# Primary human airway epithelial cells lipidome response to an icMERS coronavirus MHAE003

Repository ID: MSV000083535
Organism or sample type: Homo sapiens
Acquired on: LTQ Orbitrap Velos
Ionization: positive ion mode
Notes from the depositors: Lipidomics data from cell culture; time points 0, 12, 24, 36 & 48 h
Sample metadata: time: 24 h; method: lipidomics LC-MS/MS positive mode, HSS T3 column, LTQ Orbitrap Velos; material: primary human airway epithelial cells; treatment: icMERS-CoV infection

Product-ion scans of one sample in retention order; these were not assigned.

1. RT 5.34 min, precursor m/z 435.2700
417.3957 1000 / 403.3879 726 / 281.1621 595 / 293.2486 499 / 390.3232 422 / 265.2661 334 / 221.2139 201 / 365.3716 195 / 418.4255 166 / 372.4092 156 / 400.3629 124 / 322.8700 121 / 253.2348 118 / 354.3892 117 / 317.3086 104 / 375.3838 97 / 282.0848 86 / 269.2592 86 / 353.3677 79 / 183.2376 78 / 227.2393 77 / 338.4153 75

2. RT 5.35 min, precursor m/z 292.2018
221.2600 1000 / 274.3403 713 / 209.2224 409 / 222.2630 376 / 115.1382 118 / 264.1916 91 / 245.9975 59 / 124.1545 56 / 250.2273 36 / 223.0251 36 / 171.1949 34 / 251.0513 34 / 235.2505 33 / 112.1184 31 / 259.7188 29 / 210.0707 28 / 184.1609 26 / 182.0599 25 / 193.2156 25 / 231.1838 25 / 241.3062 25 / 180.2039 21

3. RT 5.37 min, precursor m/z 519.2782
445.3962 1000 / 313.2473 644 / 255.1797 585 / 387.3205 488 / 327.2703 461 / 253.2180 408 / 371.3216 399 / 195.1523 350 / 311.2451 309 / 487.3480 211 / 181.1257 175 / 427.3217 164 / 385.3159 150 / 237.2099 148 / 267.2033 148 / 239.1937 123 / 501.4909 113 / 197.1265 100 / 295.2700 93 / 297.3308 92 / 459.4025 85 / 429.4283 77

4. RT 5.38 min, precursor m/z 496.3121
478.4161 1000 / 479.4793 376 / 399.4828 349 / 433.3860 307 / 461.5379 218 / 436.5343 197 / 123.0920 190 / 415.4897 150 / 440.3923 141 / 420.5089 114 / 451.5008 107 / 464.5216 107 / 153.1747 106 / 168.9995 106 / 408.4738 97 / 125.1364 93 / 395.4174 89 / 423.4877 85 / 450.6748 84 / 445.4925 79 / 437.7250 74 / 165.1211 70

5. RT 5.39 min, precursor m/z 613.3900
537.4853 1000 / 519.3973 423 / 555.4777 356 / 595.5675 257 / 215.1350 219 / 357.1924 196 / 181.1248 176 / 358.2584 165 / 356.2162 160 / 289.3024 113 / 581.4578 113 / 485.4631 98 / 553.5215 91 / 483.3894 91 / 501.4289 88 / 467.5737 85 / 539.4893 78 / 273.1101 78 / 253.3159 77 / 481.5779 77 / 157.1200 70 / 536.3459 66

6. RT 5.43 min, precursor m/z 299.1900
281.2881 1000 / 253.2869 373 / 267.2679 178 / 254.2834 146 / 282.2520 131 / 138.1798 66 / 284.3494 56 / 226.2393 48 / 200.0075 46 / 235.2696 45 / 197.1841 32 / 209.1899 29 / 199.2020 28 / 123.0746 22 / 201.0971 22 / 236.1533 20 / 283.0488 19 / 271.1944 15 / 255.2069 14 / 268.1084 13

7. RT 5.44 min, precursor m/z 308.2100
290.2744 1000 / 291.3010 120 / 250.2418 108 / 262.2314 85 / 140.1702 58 / 273.2900 49 / 138.1489 45 / 178.1838 45 / 222.2559 43 / 186.0666 37 / 193.9023 36 / 276.2709 33 / 244.2590 31 / 251.2800 30 / 265.2953 29 / 135.1122 28 / 124.1584 26 / 201.2393 26 / 232.2196 25 / 263.1076 24 / 245.0996 24 / 166.0623 19

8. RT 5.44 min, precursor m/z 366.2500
348.3457 1000 / 303.1633 301 / 321.3886 294 / 349.3547 197 / 97.0990 159 / 278.3372 129 / 306.3722 124 / 285.2488 124 / 331.3594 105 / 123.0791 93 / 309.3771 87 / 320.3960 77 / 296.3370 62 / 307.3842 55 / 110.9678 52 / 155.1973 44 / 336.4053 44 / 266.2719 41 / 185.1803 39 / 141.1344 36 / 247.3125 34 / 332.3925 32

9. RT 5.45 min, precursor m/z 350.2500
292.2019 1000 / 332.1968 202 / 266.1491 191 / 140.1433 188 / 113.0599 124 / 123.0803 119 / 99.0803 97 / 305.2045 62 / 97.0649 59 / 101.0587 53 / 141.1446 45 / 335.8897 43 / 175.9700 42 / 267.3179 42 / 286.0008 41 / 291.9116 41 / 301.3402 41 / 292.1562 37 / 186.0909 36 / 102.9410 35 / 185.9411 34 / 91.0214 33

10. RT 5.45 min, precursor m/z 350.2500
292.3471 1000 / 332.3350 974 / 287.3484 318 / 305.2665 272 / 333.3721 263 / 276.3265 146 / 113.1524 116 / 318.3465 115 / 315.3532 98 / 269.3041 98 / 123.1064 88 / 299.3071 87 / 115.0863 85 / 331.3275 79 / 314.2867 73 / 169.2154 69 / 152.9594 61 / 290.3271 57 / 157.1531 57 / 187.2014 57 / 131.1764 56 / 274.3214 55

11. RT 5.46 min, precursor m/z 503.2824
503.2804 1000 / 253.1409 531 / 311.1827 485 / 195.0989 441 / 429.2455 366 / 181.0834 212 / 371.2060 201 / 239.1252 199 / 297.1671 166 / 369.2249 153 / 443.2977 122 / 197.1147 108 / 255.1201 100 / 139.0730 82 / 313.1624 79 / 137.0573 75 / 179.1041 73 / 355.2089 70 / 123.0415 66 / 140.0808 62 / 251.1611 49 / 209.1145 48

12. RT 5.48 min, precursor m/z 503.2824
429.3408 1000 / 311.2512 668 / 253.1852 629 / 195.1536 500 / 371.3417 447 / 369.3511 356 / 443.3993 353 / 181.1269 152 / 297.2433 146 / 239.1861 134 / 313.2541 133 / 255.1711 127 / 383.3453 102 / 365.3219 101 / 485.4128 88 / 197.1462 74 / 355.3781 72 / 325.3311 68 / 307.3017 54 / 429.9443 52 / 295.2985 51 / 471.4015 50

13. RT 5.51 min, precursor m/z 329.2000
297.2701 1000 / 311.2671 961 / 269.3215 507 / 123.1094 294 / 283.3161 205 / 312.3029 189 / 197.1381 187 / 255.3109 184 / 183.1729 151 / 273.2586 142 / 181.2182 137 / 253.0941 137 / 271.3087 126 / 284.2924 125 / 256.2980 111 / 169.1990 98 / 139.0106 86 / 138.1082 84 / 155.1754 82 / 299.3577 78 / 257.2798 77 / 251.3127 68

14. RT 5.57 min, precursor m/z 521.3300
485.5104 1000 / 489.4339 312 / 503.5113 243 / 339.3172 193 / 445.3924 142 / 427.2977 136 / 463.4436 115 / 215.1589 98 / 447.4274 78 / 255.2417 67 / 409.3863 66 / 461.5375 65 / 502.7378 59 / 504.5153 57 / 329.3662 47 / 457.4333 45 / 197.2172 39 / 137.0939 39 / 458.4496 35 / 486.5366 34 / 157.1880 34 / 424.4396 34

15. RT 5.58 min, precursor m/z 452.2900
394.4368 1000 / 434.5075 924 / 435.4250 768 / 389.3903 298 / 123.1466 244 / 407.3539 226 / 392.4769 182 / 433.7895 161 / 420.2229 146 / 141.1750 115 / 371.3399 109 / 417.4598 103 / 315.3251 96 / 406.7233 79 / 157.1595 76 / 355.3636 70 / 364.4104 58 / 139.1794 56 / 443.7413 45 / 137.1146 45 / 280.1513 44 / 319.2675 44

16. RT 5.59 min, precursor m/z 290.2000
273.2772 1000 / 272.3288 953 / 255.3011 264 / 245.2885 195 / 271.2365 109 / 258.2859 103 / 99.0167 101 / 169.2170 77 / 273.9951 69 / 141.1869 60 / 176.1640 60 / 216.1920 51 / 162.1801 46 / 154.2029 45 / 246.2316 40 / 204.1585 40 / 161.2015 40 / 167.1129 39 / 124.1674 39 / 183.2256 38 / 248.2766 34 / 215.1941 33

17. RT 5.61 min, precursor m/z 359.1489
251.2287 1000 / 267.2276 580 / 341.3214 457 / 249.2375 363 / 127.0950 272 / 91.1140 218 / 145.0974 176 / 97.1076 90 / 231.2436 89 / 219.1362 84 / 342.3818 57 / 105.0631 56 / 201.2090 47 / 313.2757 41 / 252.1614 39 / 109.0254 38 / 314.3573 36 / 85.0600 32 / 195.1979 24 / 237.2418 24 / 233.1874 22 / 111.1426 22

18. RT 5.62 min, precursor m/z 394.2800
376.4067 1000 / 377.3503 263 / 331.3114 261 / 99.1005 181 / 349.3440 181 / 297.2633 170 / 123.1285 148 / 358.3940 110 / 125.0712 91 / 121.1377 85 / 292.3147 85 / 348.2991 81 / 97.0957 66 / 171.1556 64 / 141.1404 63 / 137.1739 59 / 113.1450 58 / 343.1722 55 / 157.2052 53 / 139.1208 51 / 101.0936 46 / 313.2480 42

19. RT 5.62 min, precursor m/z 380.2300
335.3005 1000 / 362.3918 287 / 334.2761 178 / 363.3363 77 / 345.3589 59 / 336.2337 37 / 123.0586 36 / 292.3389 36 / 317.2534 34 / 348.3567 33 / 344.1873 28 / 153.1246 21 / 283.3185 17 / 350.3990 16 / 321.3212 16 / 121.0370 15 / 115.0758 14 / 209.1663 14 / 119.1241 13 / 113.0973 13 / 323.3392 13 / 259.2845 12

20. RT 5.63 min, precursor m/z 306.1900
289.3488 1000 / 184.2278 305 / 278.2302 230 / 229.1768 224 / 230.2724 222 / 248.7584 190 / 231.2462 183 / 164.2140 143 / 272.0119 142 / 271.3413 141 / 177.1921 131 / 161.1462 128 / 171.0679 118 / 182.2336 115 / 296.2873 104 / 219.2542 103 / 194.9896 96 / 218.0930 95 / 205.1915 80 / 242.2477 79

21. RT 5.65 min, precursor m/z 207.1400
161.1878 1000 / 165.1833 729 / 113.0864 500 / 147.1768 359 / 145.1199 294 / 133.1583 225 / 151.1543 173 / 139.0749 171 / 137.1003 104 / 123.0981 103 / 175.1644 98 / 107.0875 53 / 151.8318 43 / 138.1180 39 / 166.1700 28 / 124.0176 23 / 145.8320 22 / 133.9241 19 / 135.9472 18

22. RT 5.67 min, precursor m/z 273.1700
256.2680 1000 / 255.2892 653 / 171.1689 477 / 215.1901 156 / 213.2000 128 / 227.2414 77 / 245.0819 58 / 216.1963 52 / 172.0590 46 / 155.1771 29 / 228.2630 29 / 238.2450 27 / 200.2313 26 / 243.2786 26 / 239.2522 23 / 175.0376 20 / 197.2433 18 / 173.0786 16 / 217.1042 15 / 156.1970 13 / 137.1722 13 / 219.2627 12

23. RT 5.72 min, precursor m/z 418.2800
373.3453 1000 / 355.3471 532 / 400.3729 302 / 401.3704 270 / 383.3662 129 / 225.1517 87 / 123.1368 84 / 169.2050 78 / 195.0940 47 / 341.3912 42 / 125.1393 41 / 358.2852 39 / 339.3990 39 / 179.2152 38 / 181.1419 36 / 215.2157 35 / 185.2058 34 / 197.2443 33 / 121.1079 32 / 313.3778 30 / 288.3472 28 / 183.1906 28

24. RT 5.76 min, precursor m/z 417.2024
399.4219 1000 / 372.3837 523 / 353.3697 501 / 371.3674 467 / 398.4779 280 / 400.4106 271 / 385.4268 167 / 265.2555 165 / 269.2708 127 / 357.3849 117 / 369.8065 113 / 343.4225 113 / 382.4254 108 / 319.3817 95 / 139.1337 83 / 387.3772 83 / 295.2514 74 / 326.3169 73 / 342.3871 62 / 318.3918 60 / 323.3405 59 / 311.3656 57

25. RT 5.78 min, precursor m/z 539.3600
463.3851 1000 / 481.3914 521 / 522.3264 250 / 521.5212 175 / 445.3934 148 / 215.1843 107 / 479.5030 99 / 181.1915 96 / 123.1138 95 / 427.3055 63 / 506.2494 61 / 507.4743 55 / 157.1213 46 / 465.4869 42 / 520.6641 38 / 331.3416 36 / 429.4532 33 / 451.4299 31 / 369.3818 31 / 407.3190 30 / 195.1753 29 / 197.2258 26

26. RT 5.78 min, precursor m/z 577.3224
311.1827 1000 / 253.1410 924 / 255.1200 834 / 371.2057 756 / 195.0989 704 / 313.1623 651 / 181.0834 557 / 445.2403 532 / 503.2790 469 / 385.2214 442 / 239.1251 426 / 369.2249 409 / 197.1147 399 / 297.1672 394 / 429.2458 384 / 255.1567 326 / 325.1985 314 / 123.0417 243 / 139.0729 239 / 313.1976 203 / 137.0573 198 / 237.1460 192

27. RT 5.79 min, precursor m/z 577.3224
503.4240 1000 / 445.3593 540 / 371.3166 528 / 311.2710 451 / 385.3344 427 / 255.1712 415 / 253.1992 356 / 313.2354 344 / 429.3656 299 / 369.3190 238 / 545.4199 237 / 325.2886 220 / 559.5532 220 / 195.1623 195 / 517.4453 177 / 485.3808 161 / 239.1934 148 / 297.2298 148 / 197.1559 139 / 502.4453 130 / 181.1928 130 / 461.3316 129

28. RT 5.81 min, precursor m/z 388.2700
325.3046 1000 / 371.3541 414 / 370.3845 289 / 343.3423 260 / 307.3540 119 / 225.2864 110 / 353.3356 109 / 207.2332 89 / 137.1252 63 / 269.3231 57 / 179.2108 57 / 328.3474 46 / 99.1068 42 / 183.1616 41 / 111.0794 41 / 330.3927 35 / 265.3231 35 / 227.2683 34 / 356.3465 34 / 121.1466 33 / 323.9661 32 / 211.1641 31

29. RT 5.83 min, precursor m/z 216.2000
199.2416 1000 / 189.2071 162 / 201.0560 38 / 113.0775 10

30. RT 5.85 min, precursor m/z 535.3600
503.4379 1000 / 459.3561 985 / 517.5389 798 / 477.5331 491 / 461.4096 490 / 211.2053 469 / 215.1823 448 / 329.3511 427 / 251.2666 408 / 229.2641 358 / 403.4848 349 / 441.5155 345 / 309.3042 326 / 387.2848 306 / 255.2510 272 / 269.2564 268 / 423.4989 251 / 213.1982 247 / 123.1390 236 / 313.3182 235 / 343.3768 233 / 327.4008 232

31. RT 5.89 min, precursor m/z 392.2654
329.2716 1000 / 113.0853 241 / 292.3436 199 / 375.3804 148 / 357.2854 135 / 99.0574 123 / 373.6916 115 / 141.1474 88 / 171.1400 79 / 311.3777 71 / 334.3457 59 / 210.8955 53 / 327.8648 50 / 280.3224 49 / 287.3183 43 / 257.1322 33 / 262.2958 33 / 273.2433 32 / 330.2745 31

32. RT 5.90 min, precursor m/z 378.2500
360.2276 1000 / 292.2016 376 / 332.2336 143 / 294.1901 138 / 303.1892 105 / 262.1191 68 / 123.1162 68 / 248.1256 64 / 250.8903 62 / 123.0802 60 / 359.2501 59 / 290.2196 55 / 223.1293 53 / 106.9212 52 / 100.9115 48 / 202.9633 48 / 161.9288 45 / 95.0468 44

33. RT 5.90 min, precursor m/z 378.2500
361.3513 1000 / 360.4092 830 / 99.1319 288 / 315.3772 157 / 343.3031 117 / 332.7775 88 / 320.3187 85 / 141.1791 80 / 346.4120 73 / 243.2996 71 / 111.1499 69 / 362.2874 67 / 113.0365 55 / 101.1104 54 / 369.1370 48 / 294.3555 44 / 129.1412 39 / 278.2795 37 / 288.0041 37 / 115.0883 35 / 183.1859 34 / 199.1213 32

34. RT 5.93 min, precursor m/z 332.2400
169.1807 1000 / 314.3217 554 / 258.3001 435 / 287.2483 318 / 151.1222 260 / 113.1037 252 / 269.2456 238 / 315.2631 221 / 123.1369 111 / 169.7879 105 / 109.1467 64 / 297.3241 62 / 286.3217 55 / 300.3503 54 / 111.1353 44 / 211.2320 40 / 317.2523 36 / 167.1677 32 / 185.2175 32 / 171.1817 30 / 151.9274 29 / 255.2582 28

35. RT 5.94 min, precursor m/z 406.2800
304.2444 1000 / 361.2651 906 / 388.3611 665 / 343.3268 389 / 360.3243 273 / 389.3571 227 / 123.0676 168 / 332.3133 135 / 157.1071 123 / 99.0609 116 / 371.2423 79 / 348.3932 71 / 325.3371 70 / 113.1122 68 / 387.4189 65 / 293.2888 63 / 318.3812 61 / 169.1496 61 / 374.3653 56 / 143.1508 54 / 329.3338 53 / 183.1738 53

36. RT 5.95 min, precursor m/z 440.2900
422.3924 1000 / 423.3664 306 / 377.3819 167 / 395.3361 163 / 123.1301 153 / 421.5057 139 / 408.4251 137 / 380.4245 136 / 324.3368 123 / 405.4106 100 / 366.3618 75 / 382.2968 66 / 339.3113 54 / 236.2981 47 / 394.2012 45 / 340.3520 44 / 125.1230 43 / 364.3576 42 / 406.4708 42 / 291.2710 40 / 213.2455 40 / 305.2542 39

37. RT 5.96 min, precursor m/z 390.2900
327.2902 1000 / 372.4417 775 / 345.2953 414 / 293.3630 360 / 373.3505 318 / 209.2235 196 / 123.1650 160 / 113.1047 116 / 371.6909 106 / 269.2766 90 / 139.1692 80 / 141.1198 75 / 359.3653 70 / 309.3034 61 / 197.1799 52 / 151.0073 50 / 167.0800 49 / 157.1497 49 / 191.2441 45 / 332.3201 44 / 306.3084 38 / 181.2213 38

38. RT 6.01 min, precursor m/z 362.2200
344.3386 1000 / 345.2860 487 / 299.2148 359 / 317.2516 245 / 327.2678 213 / 123.0308 189 / 127.0884 139 / 285.3118 136 / 99.0882 129 / 113.0575 125 / 169.1066 107 / 97.0718 104 / 281.2096 92 / 255.2360 89 / 302.3693 89 / 330.3024 82 / 253.2200 76 / 232.2138 74 / 254.2683 73 / 278.2058 67 / 195.2156 66 / 209.2320 65

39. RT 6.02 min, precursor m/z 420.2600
375.3695 1000 / 402.3805 507 / 374.3252 295 / 403.3451 192 / 357.3398 191 / 341.3416 162 / 362.3522 128 / 385.3319 98 / 123.1040 94 / 323.3678 75 / 111.0233 73 / 401.4211 71 / 169.1363 69 / 113.1312 65 / 339.3437 60 / 388.3774 59 / 257.2880 58 / 321.3450 55 / 345.4267 53 / 343.3221 40 / 320.3620 36 / 364.1480 36

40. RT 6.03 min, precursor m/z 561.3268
487.4585 1000 / 501.4933 975 / 429.4021 720 / 369.3608 546 / 311.3102 389 / 253.2215 346 / 371.3653 225 / 255.2278 205 / 529.4710 203 / 427.4093 185 / 543.5421 176 / 445.3836 173 / 441.5073 168 / 313.2953 162 / 195.2154 148 / 297.2715 146 / 355.3325 120 / 295.2692 115 / 239.2194 106 / 383.3486 105 / 197.1823 87 / 503.4412 86

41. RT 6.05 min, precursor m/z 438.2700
393.3541 1000 / 420.3726 789 / 392.3500 482 / 421.3777 231 / 406.3742 133 / 336.3512 113 / 375.3185 112 / 403.3505 101 / 380.3476 94 / 387.4044 83 / 419.3574 82 / 394.2340 73 / 378.4595 60 / 123.1656 60 / 337.3184 58 / 293.3454 52 / 306.3246 45 / 353.4318 39 / 364.3004 38 / 362.3085 37 / 310.2820 34 / 402.3344 34

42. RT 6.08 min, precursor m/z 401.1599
265.1979 1000 / 383.2750 883 / 265.8825 112 / 356.3031 100 / 119.1299 50 / 384.2025 45 / 355.3526 38 / 337.3535 23 / 129.0523 22 / 247.2635 16 / 369.4428 13 / 229.1084 12 / 341.3191 11

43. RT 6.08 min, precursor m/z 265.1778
247.2329 1000 / 233.2230 441 / 195.1058 184 / 219.2423 173 / 237.2936 106 / 223.2363 94 / 205.2209 90 / 137.1229 88 / 248.2028 83 / 207.2292 72 / 123.1565 71 / 189.1346 69 / 234.1910 67 / 191.1587 65 / 149.0288 63 / 129.0502 55 / 119.1020 51 / 209.2289 50 / 187.1247 42 / 153.1281 40 / 169.1386 36 / 159.1873 33

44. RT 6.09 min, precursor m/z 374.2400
311.2794 1000 / 357.2902 551 / 356.3717 498 / 291.2874 405 / 329.2957 405 / 339.3090 137 / 314.3625 99 / 300.3114 99 / 355.4289 94 / 123.1600 94 / 293.3286 88 / 271.3043 84 / 290.3442 73 / 328.3834 72 / 342.2642 63 / 289.2757 62 / 297.2341 54 / 292.2892 53 / 154.9270 51 / 358.1404 50 / 318.3835 46 / 183.1970 44

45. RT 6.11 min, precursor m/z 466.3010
448.4548 1000 / 369.2290 470 / 403.3932 436 / 385.3007 285 / 421.3611 248 / 353.2504 230 / 123.0851 228 / 449.4061 188 / 157.0901 185 / 434.4938 113 / 431.4335 104 / 329.3476 102 / 99.0756 98 / 387.4528 93 / 113.1043 90 / 295.2835 89 / 137.0621 86 / 392.4106 85 / 447.3604 83 / 406.4257 80 / 408.4258 78 / 419.4996 78

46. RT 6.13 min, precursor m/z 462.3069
445.4268 1000 / 405.4146 461 / 400.3969 403 / 418.4253 395 / 387.4752 383 / 446.4158 344 / 157.0272 311 / 334.3805 295 / 403.4176 239 / 431.4385 129 / 386.3397 129 / 444.4695 128 / 389.3485 127 / 215.2255 83 / 181.0996 73 / 390.3933 72 / 382.4682 71 / 364.3610 71 / 137.1255 70 / 417.3610 67 / 428.4868 64 / 351.4346 62

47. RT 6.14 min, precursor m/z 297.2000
279.3272 1000 / 196.2433 468 / 223.0978 150 / 280.3101 81 / 195.2270 61 / 179.1851 42 / 169.1242 40 / 197.0789 40 / 269.0954 39 / 209.0638 33 / 140.1609 28 / 224.0602 27 / 183.2381 26 / 153.0946 23 / 238.1562 22 / 220.0414 21 / 127.1480 21 / 164.1162 21 / 256.2170 20 / 209.9315 18 / 225.1277 16 / 211.2628 15

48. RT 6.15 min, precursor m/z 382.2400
337.3690 1000 / 364.4105 499 / 365.4207 88 / 281.3063 46 / 338.2063 40 / 309.3852 31 / 99.1220 21 / 307.3811 20 / 238.1484 20 / 179.2270 18 / 340.3117 15 / 124.9801 15 / 323.2875 14 / 339.0966 13 / 312.7270 13 / 310.3620 12 / 335.6840 11 / 247.7349 11 / 293.1034 11

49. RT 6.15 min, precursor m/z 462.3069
399.2933 1000 / 444.4235 740 / 445.3101 706 / 417.3580 361 / 381.4454 245 / 365.4273 227 / 427.3405 158 / 388.4355 157 / 157.0784 126 / 383.4542 110 / 123.1174 106 / 386.3952 105 / 430.4622 90 / 111.0261 85 / 429.7037 80 / 329.2248 80 / 197.1615 75 / 443.5242 74 / 127.1325 71 / 137.0495 71 / 359.4005 70 / 121.0395 69

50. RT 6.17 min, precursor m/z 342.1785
325.2738 1000 / 297.3283 313 / 213.0910 122 / 91.1230 67 / 208.1185 37 / 156.1621 36 / 179.1737 31 / 236.2765 30 / 298.3134 29 / 137.1796 27 / 266.3093 26 / 214.0646 25 / 111.1171 24 / 242.3055 21 / 243.2302 21 / 172.9071 21 / 255.2637 19 / 304.3470 19 / 212.1072 19

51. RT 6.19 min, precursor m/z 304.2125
211.1902 1000 / 286.2740 934 / 287.2993 604 / 251.1653 323 / 269.3091 277 / 169.1456 250 / 272.2940 201 / 127.1469 166 / 125.1250 145 / 185.0335 83 / 191.1936 77 / 220.2606 58 / 151.1111 52 / 260.2775 52 / 247.2412 50 / 99.1326 48 / 221.2589 45 / 237.1859 44 / 167.1758 43 / 227.2847 43 / 154.1745 43 / 149.0119 42

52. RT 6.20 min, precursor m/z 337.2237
226.1293 1000 / 293.1857 600 / 254.1395 370 / 138.0493 358 / 320.1864 201 / 253.1369 179 / 320.2220 133 / 321.1991 102 / 278.1821 100 / 252.1348 80 / 323.1950 78 / 124.1123 76 / 337.2237 76 / 295.2391 66 / 101.0596 64 / 265.2090 49 / 121.0904 45 / 303.3036 45 / 109.1017 44 / 242.1377 44 / 302.2079 41 / 137.0953 36

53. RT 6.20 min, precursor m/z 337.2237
321.3201 1000 / 320.3327 338 / 293.3060 301 / 323.3284 75 / 254.2545 51 / 226.2101 50 / 280.2088 45 / 306.3644 42 / 310.3838 34 / 123.0586 25 / 259.2941 23 / 101.0878 22 / 318.3788 21 / 141.1488 21 / 322.0685 18 / 252.2568 18 / 319.3847 18 / 303.3774 16 / 253.2449 16 / 125.1357 15 / 294.3212 15 / 138.0678 15

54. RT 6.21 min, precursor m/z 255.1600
195.2388 1000 / 238.2793 944 / 154.1444 796 / 123.0624 291 / 155.1374 260 / 219.2621 244 / 197.2324 209 / 196.1394 179 / 223.2561 153 / 227.2755 125 / 213.2162 90 / 167.1966 80 / 139.1588 68 / 211.2369 62 / 169.1968 45 / 156.1407 45 / 125.0616 43 / 208.2163 41 / 97.0650 36 / 58.0861 30

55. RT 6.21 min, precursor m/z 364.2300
346.2485 1000 / 140.1433 481 / 292.2018 414 / 364.2304 180 / 280.1647 45 / 304.2024 27 / 263.1753 21 / 123.1165 20 / 291.2434 16 / 123.0802 15 / 319.1860 15 / 224.1857 14 / 317.2077 14 / 95.0852 13 / 318.1832 11 / 347.3058 11 / 272.1779 10

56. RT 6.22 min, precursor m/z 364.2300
346.3615 1000 / 292.3185 306 / 347.2335 76 / 140.1787 53 / 319.3722 42 / 345.3869 39 / 318.3818 33 / 290.1512 22 / 332.3587 22 / 329.3965 21 / 123.1176 21 / 125.1642 18 / 291.2823 17 / 293.2198 16 / 224.2678 16 / 287.3042 15 / 141.1123 11

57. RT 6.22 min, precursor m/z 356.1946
338.3571 1000 / 339.3090 972 / 311.2834 451 / 293.2440 328 / 321.3722 295 / 258.2639 269 / 337.3078 245 / 300.3586 190 / 254.2867 165 / 324.2888 145 / 296.3054 121 / 299.2746 113 / 297.3393 108 / 298.3276 101 / 280.3021 90 / 240.2351 86 / 310.3557 85 / 179.0111 80 / 282.3001 69 / 183.1370 63 / 268.2565 60 / 201.2477 55

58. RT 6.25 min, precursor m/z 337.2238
320.3057 1000 / 319.3302 754 / 253.2124 235 / 252.2176 115 / 292.2783 96 / 309.3374 95 / 279.2906 51 / 321.0953 45 / 179.1882 35 / 291.3121 26 / 263.3155 25 / 274.2994 20 / 123.0406 20 / 183.2125 18 / 273.2536 17 / 165.1616 17 / 235.1561 17 / 253.9921 15 / 305.3156 15 / 205.2589 14 / 293.3662 12 / 308.3550 12

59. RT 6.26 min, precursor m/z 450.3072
392.3555 1000 / 432.4205 715 / 387.3430 502 / 405.4389 413 / 391.3711 211 / 123.0880 187 / 433.4235 178 / 386.3246 140 / 345.4006 107 / 329.2430 96 / 399.4100 92 / 115.1230 90 / 415.4578 87 / 157.1537 85 / 414.4358 84 / 371.4355 80 / 418.4707 73 / 393.3225 73 / 353.3882 70 / 374.4341 69 / 311.3879 66 / 292.2870 64

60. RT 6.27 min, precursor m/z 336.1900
318.3067 1000 / 318.9929 111 / 273.2851 18

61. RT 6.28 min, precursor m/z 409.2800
392.3690 1000 / 292.2936 658 / 293.2871 350 / 332.3435 156 / 391.3847 155 / 336.3263 150 / 333.3453 88 / 361.3573 82 / 364.3477 81 / 360.3605 75 / 390.4076 53 / 393.0338 47 / 123.1120 38 / 363.3435 36 / 351.3518 32 / 270.2501 29 / 346.3177 29 / 353.3707 28 / 349.3031 25 / 362.3486 24 / 277.2595 23 / 335.3603 20

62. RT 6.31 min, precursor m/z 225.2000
207.2159 1000 / 155.1021 890 / 208.2079 576 / 189.1850 252 / 179.1601 128 / 149.1529 112 / 151.1878 72 / 165.1684 67 / 169.0983 56 / 161.1989 55 / 126.0999 48 / 113.1220 46 / 123.1516 45 / 193.1869 42 / 197.1986 40 / 99.1355 38 / 225.1990 34 / 181.1493 33 / 183.1772 32 / 109.0529 32 / 139.1412 30 / 153.1727 28

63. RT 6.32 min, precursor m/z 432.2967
415.3367 1000 / 369.3195 776 / 414.4037 717 / 387.2902 617 / 351.3540 273 / 397.3769 253 / 372.3524 167 / 123.0777 166 / 111.1344 126 / 400.3664 113 / 359.2719 107 / 239.2532 91 / 179.1848 89 / 374.4361 89 / 329.3371 88 / 368.2989 88 / 341.2939 84 / 169.1670 82 / 335.3419 75 / 195.1766 75 / 209.1268 74 / 327.3189 74
